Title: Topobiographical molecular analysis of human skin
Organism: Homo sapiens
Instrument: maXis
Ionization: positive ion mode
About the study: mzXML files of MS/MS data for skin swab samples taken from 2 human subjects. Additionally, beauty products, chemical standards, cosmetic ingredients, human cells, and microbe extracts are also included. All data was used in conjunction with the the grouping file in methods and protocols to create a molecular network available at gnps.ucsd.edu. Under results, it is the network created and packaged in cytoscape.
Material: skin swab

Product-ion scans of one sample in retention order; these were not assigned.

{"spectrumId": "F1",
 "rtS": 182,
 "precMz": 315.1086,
 "msms": [[149.0578, 100], [105.0317, 60], [177.0902, 33], [263.0739, 16], [165.0871, 15], [107.0483, 14], [106.0371, 11], [313.1669, 11], [133.0648, 11], [265.0760, 10]]}

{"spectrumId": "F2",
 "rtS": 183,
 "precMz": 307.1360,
 "msms": [[305.1339, 100], [135.0809, 71], [113.0592, 46], [177.0944, 42], [205.1805, 42], [221.0538, 42], [181.0478, 41], [276.0570, 39], [128.0609, 37], [293.0554, 37]]}

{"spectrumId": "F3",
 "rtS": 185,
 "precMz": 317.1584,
 "msms": [[149.0580, 100], [107.0469, 55], [133.0630, 41], [177.0897, 39], [105.0314, 31], [150.0622, 15], [108.0507, 13], [105.0679, 11], [139.1102, 9], [273.0917, 8]]}

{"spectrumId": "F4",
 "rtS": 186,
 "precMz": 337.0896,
 "msms": [[335.1802, 100], [188.0751, 20], [191.1193, 20], [149.0651, 18], [308.0750, 18], [335.1411, 18], [222.1219, 17], [275.2578, 17], [249.1506, 16], [153.0701, 16]]}

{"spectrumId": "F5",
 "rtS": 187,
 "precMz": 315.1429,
 "msms": [[149.0579, 100], [107.0481, 49], [105.0327, 42], [133.0636, 36], [177.0893, 21], [191.1041, 10], [238.0885, 10], [297.1465, 10], [283.0940, 8], [185.0906, 8]]}

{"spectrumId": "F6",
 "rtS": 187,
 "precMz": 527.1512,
 "msms": [[181.0472, 100], [343.1011, 22], [182.0514, 17], [185.0778, 16], [325.0897, 15], [199.0585, 15], [365.1327, 13], [153.0533, 13], [293.1049, 9], [140.0461, 7]]}

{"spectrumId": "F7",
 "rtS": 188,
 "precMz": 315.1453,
 "msms": [[149.0579, 100], [107.0485, 50], [105.0322, 44], [177.0900, 41], [133.0608, 38], [150.0618, 21], [277.1414, 10], [134.0739, 9], [139.0493, 9], [238.0948, 9]]}

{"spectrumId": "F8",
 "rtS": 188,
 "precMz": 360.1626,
 "msms": [[163.0740, 100], [105.0326, 31], [164.0754, 14], [227.1669, 5], [258.0790, 4], [107.0487, 4], [106.0376, 3], [104.8835, 3], [121.0621, 3], [137.0587, 3]]}

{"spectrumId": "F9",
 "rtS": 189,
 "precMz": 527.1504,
 "msms": [[181.0481, 100], [343.1012, 44], [199.0565, 28], [185.0789, 20], [153.0535, 17], [325.0933, 14], [233.0774, 14], [365.1348, 14], [182.0519, 12], [110.0335, 10]]}

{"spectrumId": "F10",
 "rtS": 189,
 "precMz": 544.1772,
 "msms": [[337.1038, 100], [181.0476, 46], [343.0988, 20], [199.0652, 18], [335.1831, 13], [325.0819, 11], [185.0753, 10], [149.0592, 9], [338.1064, 8], [231.0702, 7]]}

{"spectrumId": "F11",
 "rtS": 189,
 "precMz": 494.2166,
 "msms": [[297.1490, 100], [107.0473, 69], [315.1584, 67], [133.0636, 52], [192.1094, 21], [388.1147, 19], [283.1502, 18], [298.1509, 16], [316.1631, 15], [303.0284, 14]]}

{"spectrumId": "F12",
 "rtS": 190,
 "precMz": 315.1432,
 "msms": [[149.0579, 100], [105.0325, 25], [177.0898, 23], [133.0638, 16], [295.1260, 11], [150.0639, 10], [105.0689, 10], [225.0862, 9], [313.0612, 9], [285.0613, 8]]}

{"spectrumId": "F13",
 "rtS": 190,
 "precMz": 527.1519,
 "msms": [[181.0482, 100], [343.1012, 35], [153.0518, 24], [199.0594, 19], [182.0516, 16], [185.0799, 16], [154.0608, 16], [365.1369, 12], [325.0896, 11], [275.0876, 9]]}

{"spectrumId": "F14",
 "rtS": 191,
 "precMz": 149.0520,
 "msms": [[105.0324, 100], [106.0353, 9], [91.0542, 4], [94.8996, 4], [128.0530, 4], [95.9425, 3], [105.0668, 3], [121.0370, 3]]}

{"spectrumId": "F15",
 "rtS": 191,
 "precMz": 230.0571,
 "msms": [[149.0585, 100], [211.0949, 48], [105.0318, 38], [150.0623, 13], [215.0218, 10], [212.0995, 8], [106.0326, 6], [178.9969, 6], [213.1073, 5], [160.9871, 4]]}

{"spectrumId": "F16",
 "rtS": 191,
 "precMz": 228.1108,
 "msms": [[149.0586, 100], [105.0315, 34], [150.0608, 13], [211.0944, 7], [117.0898, 2], [184.1182, 2], [214.0919, 2], [145.0156, 2], [153.0923, 2], [175.1076, 2]]}

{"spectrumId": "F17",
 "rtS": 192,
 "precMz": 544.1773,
 "msms": [[181.0482, 100], [337.1011, 67], [343.0995, 34], [185.0767, 31], [153.0521, 16], [233.0743, 15], [149.0571, 14], [199.0575, 14], [344.1028, 12], [140.0468, 10]]}

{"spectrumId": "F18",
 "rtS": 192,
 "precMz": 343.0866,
 "msms": [[163.0737, 100], [105.0326, 52], [181.0464, 18], [164.0787, 16], [149.0593, 10], [325.0874, 8], [185.1122, 7], [341.1920, 7], [163.0343, 6], [199.0609, 6]]}

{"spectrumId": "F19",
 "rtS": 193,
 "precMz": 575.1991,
 "msms": [[365.1357, 100], [366.1368, 28], [233.0775, 19], [337.1025, 7], [381.0515, 7], [367.2001, 7], [167.0699, 6], [363.0372, 6], [367.1385, 4], [341.0820, 3]]}

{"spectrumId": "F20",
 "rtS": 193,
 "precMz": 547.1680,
 "msms": [[337.1021, 100], [338.1051, 30], [233.0756, 21], [181.0482, 15], [326.1255, 6], [340.1317, 6], [185.0787, 5], [455.7515, 5], [227.1398, 5], [336.0847, 5]]}

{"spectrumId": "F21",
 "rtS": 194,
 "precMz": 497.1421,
 "msms": [[151.0375, 100], [152.0411, 26], [185.0798, 24], [337.1052, 21], [313.0896, 19], [169.0462, 15], [295.0794, 15], [153.0497, 13], [211.0621, 8], [297.1441, 8]]}

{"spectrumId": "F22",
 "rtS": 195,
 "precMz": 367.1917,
 "msms": [[365.1353, 100], [365.1853, 7], [309.1640, 4], [251.1247, 4], [365.2338, 3], [199.0947, 3], [305.1996, 3], [131.0833, 2], [329.2099, 2], [304.1203, 2]]}

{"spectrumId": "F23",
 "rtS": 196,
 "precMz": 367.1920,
 "msms": [[365.1339, 100], [251.1245, 10], [365.1910, 7], [243.0997, 6], [309.1635, 4], [145.9815, 4], [180.1098, 3], [216.0599, 3], [131.0217, 3], [209.0572, 3]]}

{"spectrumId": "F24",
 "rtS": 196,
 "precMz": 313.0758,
 "msms": [[149.0588, 100], [105.0323, 32], [201.1590, 12], [311.1812, 10], [151.0387, 10], [177.0873, 10], [162.0964, 8], [141.0963, 8], [244.1330, 8], [277.1743, 8]]}

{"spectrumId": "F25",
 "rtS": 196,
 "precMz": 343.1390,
 "msms": [[163.0738, 100], [105.0323, 57], [181.0478, 18], [310.0778, 8], [165.0877, 8], [183.0953, 7], [177.0016, 6], [212.9849, 6], [282.1047, 6], [310.1268, 6]]}

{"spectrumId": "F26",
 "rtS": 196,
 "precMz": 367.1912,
 "msms": [[365.1346, 100], [365.1933, 5], [251.1224, 4], [285.2744, 3], [243.0991, 3], [309.1649, 2], [195.0950, 2], [310.1744, 2], [201.0942, 2], [293.1354, 2]]}

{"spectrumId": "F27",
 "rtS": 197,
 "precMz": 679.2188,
 "msms": [[365.1355, 100], [337.1027, 65], [366.1387, 32], [338.1039, 22], [351.2149, 9], [366.1951, 9], [209.0773, 9], [367.1394, 9], [341.2215, 8], [367.2037, 8]]}

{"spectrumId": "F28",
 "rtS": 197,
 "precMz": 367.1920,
 "msms": [[365.1342, 100], [309.1647, 8], [365.1857, 7], [251.1247, 6], [252.1265, 3], [311.1756, 3], [293.1355, 2]]}

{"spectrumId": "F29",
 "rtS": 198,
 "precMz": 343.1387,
 "msms": [[163.0735, 100], [105.0313, 29], [164.0782, 12], [187.0800, 8], [150.9890, 6], [311.1818, 6], [160.9973, 5], [219.1071, 5], [158.9955, 5], [236.0905, 5]]}

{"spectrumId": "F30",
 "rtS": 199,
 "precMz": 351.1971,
 "msms": [[235.0906, 100], [349.1748, 87], [203.8098, 69], [313.1839, 69], [133.0985, 67], [115.0507, 64], [174.0856, 64], [253.0097, 64], [263.0951, 64], [279.0941, 64]]}

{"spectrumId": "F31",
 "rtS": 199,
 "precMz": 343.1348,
 "msms": [[163.0732, 100], [105.0321, 62], [164.0768, 23], [211.1262, 10], [106.0346, 8], [310.1198, 8], [107.0848, 7], [139.1125, 7], [309.1081, 6], [245.0783, 6]]}

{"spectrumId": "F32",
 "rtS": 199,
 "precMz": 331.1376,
 "msms": [[149.0583, 100], [105.0327, 28], [151.0709, 16], [287.1233, 12], [285.1056, 11], [211.0714, 9], [189.0922, 8], [150.0611, 8], [255.0972, 7], [313.1445, 7]]}

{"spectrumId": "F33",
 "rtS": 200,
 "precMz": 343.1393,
 "msms": [[163.0738, 100], [105.0317, 55], [164.0767, 20], [137.0613, 8], [225.0830, 8], [223.0979, 7], [216.0921, 7], [164.1074, 6], [125.0575, 6], [136.0460, 6]]}

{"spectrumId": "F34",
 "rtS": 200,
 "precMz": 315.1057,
 "msms": [[149.0574, 100], [279.1365, 75], [211.0724, 50], [105.0315, 46], [313.1599, 36], [177.0898, 30], [150.0625, 27], [280.1394, 17], [181.0733, 13], [237.0888, 13]]}

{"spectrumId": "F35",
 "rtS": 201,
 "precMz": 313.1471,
 "msms": [[149.0583, 100], [279.1350, 89], [105.0316, 29], [297.1499, 26], [177.0900, 25], [211.0718, 21], [280.1394, 20], [150.0633, 16], [225.0908, 15], [153.0654, 14]]}

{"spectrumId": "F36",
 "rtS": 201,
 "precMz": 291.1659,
 "msms": [[201.1102, 100], [129.0527, 16], [202.1128, 15], [111.0429, 11], [273.1691, 9], [112.0460, 8], [183.0981, 8], [101.0558, 6], [274.1660, 6], [289.1374, 5]]}

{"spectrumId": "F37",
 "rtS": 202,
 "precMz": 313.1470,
 "msms": [[149.0582, 100], [279.1377, 49], [105.0327, 19], [211.0730, 9], [177.0895, 7], [225.0906, 7], [241.0828, 7], [297.1421, 7], [237.0906, 6], [150.0622, 6]]}

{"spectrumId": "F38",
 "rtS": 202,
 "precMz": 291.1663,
 "msms": [[201.1103, 100], [129.0531, 38], [273.1675, 32], [183.0994, 15], [274.1685, 15], [111.0431, 11], [202.1109, 11], [101.0578, 8], [289.1042, 8], [255.1533, 5]]}

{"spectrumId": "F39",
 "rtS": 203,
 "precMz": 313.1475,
 "msms": [[149.0578, 100], [105.0322, 22], [177.0890, 20], [311.1843, 10], [279.1364, 9], [193.1590, 7], [153.0866, 6], [151.0372, 6], [149.0943, 5], [150.0627, 4]]}

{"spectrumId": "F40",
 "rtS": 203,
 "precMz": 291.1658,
 "msms": [[201.1109, 100], [129.0539, 31], [273.1690, 30], [111.0430, 27], [202.1130, 21], [183.0984, 14], [101.0575, 10], [274.1649, 9], [147.0626, 4], [203.1112, 4]]}

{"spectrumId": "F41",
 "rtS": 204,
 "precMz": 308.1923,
 "msms": [[201.1101, 100], [273.1686, 51], [129.0526, 16], [202.1116, 15], [291.1839, 11], [274.1737, 10], [247.1681, 10], [151.1087, 8], [275.1721, 8], [183.0972, 7]]}

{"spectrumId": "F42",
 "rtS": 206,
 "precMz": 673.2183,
 "msms": [[181.0480, 100], [151.0387, 39], [313.0900, 37], [343.1003, 34], [163.0749, 21], [343.1524, 21], [331.1492, 20], [149.0564, 16], [105.0297, 15], [199.0570, 15]]}

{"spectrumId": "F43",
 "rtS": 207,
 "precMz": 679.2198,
 "msms": [[365.1338, 100], [337.1042, 53], [151.0381, 40], [366.1376, 25], [313.0896, 22], [152.0408, 13], [327.1521, 10], [217.1337, 10], [295.1338, 10], [365.1884, 8]]}

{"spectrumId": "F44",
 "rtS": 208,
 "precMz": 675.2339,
 "msms": [[151.0370, 100], [313.0881, 86], [365.1341, 60], [337.0999, 38], [152.0404, 21], [314.0961, 18], [169.0498, 17], [137.0553, 16], [181.0502, 13], [328.1657, 12]]}

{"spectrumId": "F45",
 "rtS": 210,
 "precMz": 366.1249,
 "msms": [[349.2020, 100], [243.0921, 97], [173.1322, 78], [305.0571, 78], [217.1280, 76], [223.1010, 73], [172.0769, 70], [323.1381, 70], [154.1569, 68], [210.1338, 68]]}

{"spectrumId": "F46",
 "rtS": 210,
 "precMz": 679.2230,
 "msms": [[365.1328, 100], [337.1033, 65], [366.1376, 22], [338.1060, 19], [337.2052, 11], [183.1188, 9], [301.1229, 8], [335.1936, 7], [105.0697, 7], [131.0855, 6]]}

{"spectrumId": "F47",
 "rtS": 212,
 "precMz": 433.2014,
 "msms": [[307.1661, 100], [107.0484, 39], [361.1757, 36], [131.0467, 34], [349.1764, 32], [187.1080, 31], [308.1711, 28], [147.0757, 14], [203.0685, 14], [350.1793, 14]]}

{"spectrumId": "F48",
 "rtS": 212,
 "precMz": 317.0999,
 "msms": [[149.0570, 100], [177.0897, 20], [105.0317, 20], [150.0614, 14], [291.0342, 10], [107.0470, 10], [299.1204, 8], [308.1657, 7], [300.1494, 6], [149.0991, 6]]}

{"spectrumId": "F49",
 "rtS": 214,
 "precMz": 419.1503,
 "msms": [[205.0845, 100], [217.0833, 28], [235.0937, 28], [167.0682, 26], [145.0631, 26], [265.1055, 22], [190.0583, 21], [383.1441, 20], [173.0571, 19], [401.1563, 18]]}

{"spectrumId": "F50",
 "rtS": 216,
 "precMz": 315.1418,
 "msms": [[149.0584, 100], [105.0321, 59], [107.0475, 40], [177.0887, 32], [150.0627, 26], [133.0637, 14], [178.0902, 14], [121.0597, 11], [122.0725, 10], [185.0472, 9]]}

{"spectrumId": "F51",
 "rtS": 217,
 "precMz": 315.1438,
 "msms": [[149.0574, 100], [105.0319, 53], [107.0471, 19], [150.0588, 17], [177.0879, 15], [133.0624, 9], [153.0849, 8], [297.1053, 8], [107.0672, 7], [182.0494, 7]]}

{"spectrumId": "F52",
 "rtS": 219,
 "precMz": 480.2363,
 "msms": [[283.1672, 100], [284.1723, 49], [107.0459, 26], [285.1758, 22], [461.2298, 19], [315.1997, 14], [343.0971, 14], [163.0775, 13], [307.1662, 13], [436.4697, 12]]}

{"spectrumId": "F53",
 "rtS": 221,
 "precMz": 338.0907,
 "msms": [[237.0648, 100], [319.1509, 96], [336.1641, 96], [273.1014, 93], [322.3163, 86], [105.0320, 82], [231.0787, 82], [248.0971, 82], [266.1090, 82], [285.1414, 82]]}

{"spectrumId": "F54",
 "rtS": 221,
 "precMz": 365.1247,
 "msms": [[195.0973, 100], [181.0494, 36], [346.2267, 32], [166.0947, 27], [172.0558, 19], [144.0875, 17], [160.0751, 16], [277.1278, 16], [333.2076, 16], [286.1085, 16]]}

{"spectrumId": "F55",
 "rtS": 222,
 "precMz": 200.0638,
 "msms": [[155.0144, 100], [91.0531, 67], [156.0174, 22], [167.0446, 21], [157.0130, 11], [123.0455, 7], [101.0597, 7], [109.0617, 7], [153.0653, 7], [157.9818, 6]]}

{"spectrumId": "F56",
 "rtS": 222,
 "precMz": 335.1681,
 "msms": [[150.0614, 100], [149.0574, 52], [105.0338, 42], [333.1851, 31], [301.1769, 27], [105.0729, 25], [333.1100, 24], [333.2420, 24], [145.0798, 23], [246.1160, 23]]}

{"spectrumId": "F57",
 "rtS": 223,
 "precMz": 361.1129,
 "msms": [[163.0744, 100], [105.0331, 40], [164.0764, 20], [106.0355, 10], [321.1174, 8], [329.1011, 8], [153.0496, 7], [291.1896, 6], [135.0831, 6], [177.1127, 6]]}

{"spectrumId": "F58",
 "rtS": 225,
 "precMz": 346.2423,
 "msms": [[311.2194, 100], [211.1675, 71], [164.0759, 37], [163.0729, 22], [193.1573, 21], [275.1964, 20], [293.2113, 20], [312.2212, 19], [123.0796, 19], [105.0317, 17]]}

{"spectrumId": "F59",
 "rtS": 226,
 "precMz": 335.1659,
 "msms": [[150.0613, 100], [149.0584, 95], [105.0323, 80], [333.2007, 67], [333.1704, 52], [245.1095, 51], [316.0722, 49], [125.0916, 48], [116.0531, 43], [146.1065, 43]]}

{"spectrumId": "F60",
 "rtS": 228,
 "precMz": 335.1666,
 "msms": [[149.0594, 100], [106.0324, 73], [150.0612, 64], [105.0322, 59], [214.0832, 41], [215.1929, 39], [189.1073, 38], [145.1013, 36], [151.0672, 36], [165.0971, 36]]}

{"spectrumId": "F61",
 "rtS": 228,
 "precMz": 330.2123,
 "msms": [[149.0588, 100], [295.1906, 24], [105.0311, 19], [209.1140, 16], [277.1773, 12], [150.0621, 12], [121.0971, 9], [167.0648, 7], [233.0750, 6], [296.1933, 6]]}

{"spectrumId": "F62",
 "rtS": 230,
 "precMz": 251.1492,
 "msms": [[249.1419, 100], [218.0900, 51], [177.0863, 49], [211.0830, 49], [123.0430, 47], [186.0928, 45], [183.0165, 44], [249.1852, 44], [249.1020, 42], [189.0510, 40]]}

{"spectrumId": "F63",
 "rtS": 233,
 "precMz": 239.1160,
 "msms": [[163.0737, 100], [105.0321, 58], [164.0775, 13], [106.0356, 5], [209.1089, 2], [123.0432, 2]]}

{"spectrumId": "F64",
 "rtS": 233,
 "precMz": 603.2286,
 "msms": [[365.1343, 100], [366.1367, 24], [261.1066, 15], [569.3500, 4], [284.1554, 4], [417.2268, 4], [231.1263, 4], [550.5323, 4], [556.0929, 4], [99.0420, 3]]}

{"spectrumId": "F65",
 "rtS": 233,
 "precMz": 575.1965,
 "msms": [[337.1022, 100], [261.1080, 39], [338.1074, 27], [365.1314, 18], [337.2009, 8], [262.1112, 8], [366.1377, 8], [363.1815, 6], [160.9871, 6], [233.0755, 5]]}

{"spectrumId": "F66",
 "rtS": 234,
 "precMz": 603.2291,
 "msms": [[365.1346, 100], [366.1390, 18], [261.1068, 17], [193.1171, 10], [385.1196, 8], [445.2775, 7], [183.1239, 7], [91.0560, 7], [281.0803, 6], [389.2170, 6]]}

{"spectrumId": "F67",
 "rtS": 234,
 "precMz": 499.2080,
 "msms": [[261.1083, 100], [262.1123, 32], [259.0959, 22], [123.0762, 10], [240.1235, 10], [467.2801, 10], [386.0347, 9], [163.0748, 9], [407.1479, 9], [191.0010, 8]]}

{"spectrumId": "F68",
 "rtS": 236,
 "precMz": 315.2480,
 "msms": [[149.0590, 100], [212.1992, 77], [177.0902, 29], [105.0330, 27], [150.0591, 12], [213.2053, 12], [255.2251, 9], [145.0606, 7], [278.2247, 7], [280.2047, 7]]}

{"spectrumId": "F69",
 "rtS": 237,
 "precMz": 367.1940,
 "msms": [[365.1330, 100], [347.1896, 5], [128.0598, 5], [177.1286, 4], [195.1324, 4], [243.0595, 4], [327.1101, 3], [105.0321, 3], [141.0893, 3], [224.1236, 3]]}

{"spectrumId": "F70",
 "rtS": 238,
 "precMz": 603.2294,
 "msms": [[365.1344, 100], [366.1369, 23], [261.1075, 20], [262.1152, 4], [367.2050, 3], [367.1020, 3], [367.1421, 3], [105.0729, 3], [151.1087, 3], [301.8361, 3]]}

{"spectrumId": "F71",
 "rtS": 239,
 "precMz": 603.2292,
 "msms": [[365.1342, 100], [261.1079, 33], [366.1383, 25], [367.1413, 10], [262.1103, 7], [135.0807, 4], [371.9164, 3], [385.1260, 3], [105.0337, 3], [260.1655, 3]]}

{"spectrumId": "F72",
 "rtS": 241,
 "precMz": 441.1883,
 "msms": [[439.1363, 100], [122.0375, 97], [227.1309, 93], [313.1347, 90], [319.1725, 90], [147.1128, 86], [204.0853, 86], [264.0377, 83], [110.0668, 79], [187.0724, 79]]}

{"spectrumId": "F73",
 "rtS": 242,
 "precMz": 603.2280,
 "msms": [[365.1340, 100], [366.1370, 40], [261.1071, 26], [367.1450, 6], [262.1131, 5], [153.0849, 4], [363.1733, 4], [365.1929, 3], [219.1040, 2], [284.1655, 2]]}

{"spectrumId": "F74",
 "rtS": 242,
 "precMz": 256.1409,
 "msms": [[163.0734, 100], [105.0322, 22], [164.0753, 13], [117.0905, 7], [116.9967, 4], [197.0107, 4], [166.0548, 4], [239.1252, 3], [123.0423, 3], [215.0218, 3]]}

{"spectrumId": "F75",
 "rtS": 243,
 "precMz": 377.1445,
 "msms": [[258.0997, 100], [259.1021, 12], [105.0323, 7], [295.0828, 7], [179.0015, 5], [197.0102, 5], [215.0225, 4], [260.0912, 4], [149.0579, 3], [277.0701, 3]]}

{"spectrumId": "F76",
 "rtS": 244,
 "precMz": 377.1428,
 "msms": [[258.0992, 100], [295.0793, 12], [313.0967, 10], [197.0102, 9], [145.0677, 7], [260.0938, 7], [149.0578, 6], [343.2111, 6], [154.0778, 6], [135.0738, 5]]}

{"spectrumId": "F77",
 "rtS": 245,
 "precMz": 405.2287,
 "msms": [[245.1360, 100], [387.2367, 87], [217.1399, 85], [171.0996, 39], [227.1252, 34], [388.2358, 33], [369.2269, 26], [189.1115, 24], [246.1387, 24], [218.1469, 20]]}

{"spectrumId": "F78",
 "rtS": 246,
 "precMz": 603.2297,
 "msms": [[365.1330, 100], [261.1070, 51], [366.1349, 24], [367.1347, 14], [262.1113, 7], [352.0105, 6], [196.1236, 6], [259.0876, 6], [235.1432, 5], [531.2878, 5]]}

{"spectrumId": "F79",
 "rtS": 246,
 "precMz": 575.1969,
 "msms": [[337.1016, 100], [261.1073, 34], [338.1037, 27], [365.1345, 15], [262.1129, 10], [337.2051, 8], [261.8194, 7], [353.2314, 6], [158.9978, 6], [573.1818, 6]]}

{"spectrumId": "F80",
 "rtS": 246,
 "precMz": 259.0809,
 "msms": [[103.0745, 100], [164.0757, 82], [165.0831, 74], [163.0722, 66], [125.0916, 62], [199.1671, 51], [121.1020, 46], [132.1072, 46], [200.0720, 46], [107.0847, 44]]}

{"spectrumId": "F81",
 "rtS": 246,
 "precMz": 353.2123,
 "msms": [[351.2137, 100], [185.1176, 36], [217.1249, 33], [129.0674, 31], [105.0300, 30], [217.1806, 30], [203.1376, 29], [139.0843, 28], [183.1348, 28], [193.1227, 28]]}

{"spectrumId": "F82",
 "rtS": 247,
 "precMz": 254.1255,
 "msms": [[163.0741, 100], [105.0323, 27], [115.0742, 21], [117.0888, 11], [164.0800, 7], [95.0855, 5], [236.1475, 5], [121.1014, 5], [123.0410, 5], [237.1127, 5]]}

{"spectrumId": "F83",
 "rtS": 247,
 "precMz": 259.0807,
 "msms": [[199.1668, 100], [164.0773, 62], [106.0849, 60], [121.1014, 31], [257.2427, 30], [163.0757, 29], [207.1356, 24], [173.1478, 21], [184.0696, 20], [101.0625, 19]]}

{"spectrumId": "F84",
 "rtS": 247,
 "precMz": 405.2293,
 "msms": [[387.2358, 100], [245.1378, 31], [388.2404, 22], [217.1407, 21], [369.2266, 17], [227.1261, 16], [370.2310, 9], [189.1093, 9], [171.0991, 7], [199.1309, 7]]}

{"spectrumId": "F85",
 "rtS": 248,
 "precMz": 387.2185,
 "msms": [[125.0938, 100], [369.2240, 98], [126.0970, 73], [189.1072, 73], [171.0993, 55], [193.1034, 47], [227.1246, 47], [368.2180, 45], [165.0051, 44], [190.0982, 44]]}

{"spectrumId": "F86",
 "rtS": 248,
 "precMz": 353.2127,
 "msms": [[351.2142, 100], [151.1111, 31], [291.0504, 26], [334.2683, 23], [109.0990, 22], [149.0943, 21], [301.2181, 21], [170.0304, 20], [343.6762, 20], [100.0815, 19]]}

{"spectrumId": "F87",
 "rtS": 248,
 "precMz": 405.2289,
 "msms": [[387.2356, 100], [245.1385, 36], [227.1270, 28], [369.2264, 27], [217.1417, 25], [388.2355, 24], [189.1068, 12], [171.1019, 12], [246.1401, 11], [163.0733, 11]]}

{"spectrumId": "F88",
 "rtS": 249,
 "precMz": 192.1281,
 "msms": [[119.0474, 100], [120.0486, 22], [105.0352, 17], [154.9725, 16], [190.1284, 16], [91.0564, 16], [100.0696, 15], [104.0564, 15], [109.0491, 14], [106.0308, 14]]}

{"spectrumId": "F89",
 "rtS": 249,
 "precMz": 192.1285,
 "msms": [[119.0475, 100], [120.0514, 17], [100.0747, 11], [92.0567, 11], [118.0643, 9], [105.0311, 9], [157.0984, 9], [118.0411, 8], [132.0410, 8], [153.0899, 7]]}

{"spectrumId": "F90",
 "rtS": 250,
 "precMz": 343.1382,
 "msms": [[163.0736, 100], [105.0320, 45], [164.0759, 11], [106.0329, 10], [247.1744, 8], [310.2156, 6], [273.1765, 6], [267.1581, 5], [295.1280, 5], [171.0300, 5]]}

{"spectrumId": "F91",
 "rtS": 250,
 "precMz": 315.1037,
 "msms": [[149.0578, 100], [105.0331, 52], [177.0886, 37], [150.0603, 13], [278.2207, 11], [279.1573, 9], [313.2067, 9], [251.0907, 9], [172.1369, 8], [137.0939, 8]]}

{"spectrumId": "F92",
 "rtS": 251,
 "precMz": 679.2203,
 "msms": [[365.1349, 100], [337.1032, 34], [366.1372, 18], [338.1053, 12], [123.0763, 8], [365.1877, 7], [293.1298, 7], [380.7255, 6], [367.1357, 6], [419.2761, 6]]}

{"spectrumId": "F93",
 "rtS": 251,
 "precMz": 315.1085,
 "msms": [[149.0577, 100], [177.0884, 23], [105.0320, 21], [150.0601, 16], [123.0422, 10], [313.1640, 7], [237.0895, 6], [263.1725, 6], [299.1238, 6], [169.0183, 6]]}

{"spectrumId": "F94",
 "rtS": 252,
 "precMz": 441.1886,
 "msms": [[438.1830, 100], [215.1381, 51], [389.2248, 44], [236.1321, 40], [439.2207, 37], [409.2595, 35], [211.1232, 34], [120.0839, 33], [439.1903, 33], [130.1583, 32]]}

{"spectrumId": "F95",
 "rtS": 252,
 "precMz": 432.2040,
 "msms": [[235.1289, 100], [295.1516, 65], [236.1320, 23], [175.1065, 16], [415.2431, 13], [239.1309, 11], [110.9968, 10], [340.1240, 10], [183.1374, 10], [283.1005, 10]]}

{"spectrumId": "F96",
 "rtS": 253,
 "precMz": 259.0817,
 "msms": [[164.0737, 100], [240.1328, 97], [105.0349, 90], [257.2433, 90], [137.0544, 71], [121.1013, 56], [187.1738, 54], [179.0679, 51], [198.0802, 51], [228.0724, 49]]}

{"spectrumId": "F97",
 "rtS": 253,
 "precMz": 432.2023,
 "msms": [[245.1356, 100], [227.1264, 65], [415.2327, 50], [235.1301, 37], [397.2205, 27], [416.2368, 17], [97.1002, 15], [171.1027, 15], [189.1073, 14], [91.0503, 12]]}

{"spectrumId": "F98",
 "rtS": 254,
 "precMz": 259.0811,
 "msms": [[125.0968, 100], [117.0928, 92], [236.0979, 89], [163.0775, 84], [219.1923, 81], [154.0556, 78], [242.9261, 70], [149.0263, 68], [161.1334, 68], [164.0780, 68]]}

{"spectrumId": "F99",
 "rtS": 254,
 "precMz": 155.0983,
 "msms": [[109.0993, 100], [137.0955, 15], [107.0829, 11], [95.0843, 7], [110.1021, 7], [109.0618, 5], [138.0965, 4], [95.0462, 4], [113.0582, 3], [151.0036, 3]]}

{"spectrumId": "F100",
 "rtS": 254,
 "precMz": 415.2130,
 "msms": [[259.0909, 100], [397.2158, 81], [261.1057, 59], [228.1292, 55], [227.1256, 54], [189.1071, 46], [361.2355, 45], [171.0994, 39], [149.0263, 35], [156.0971, 35]]}
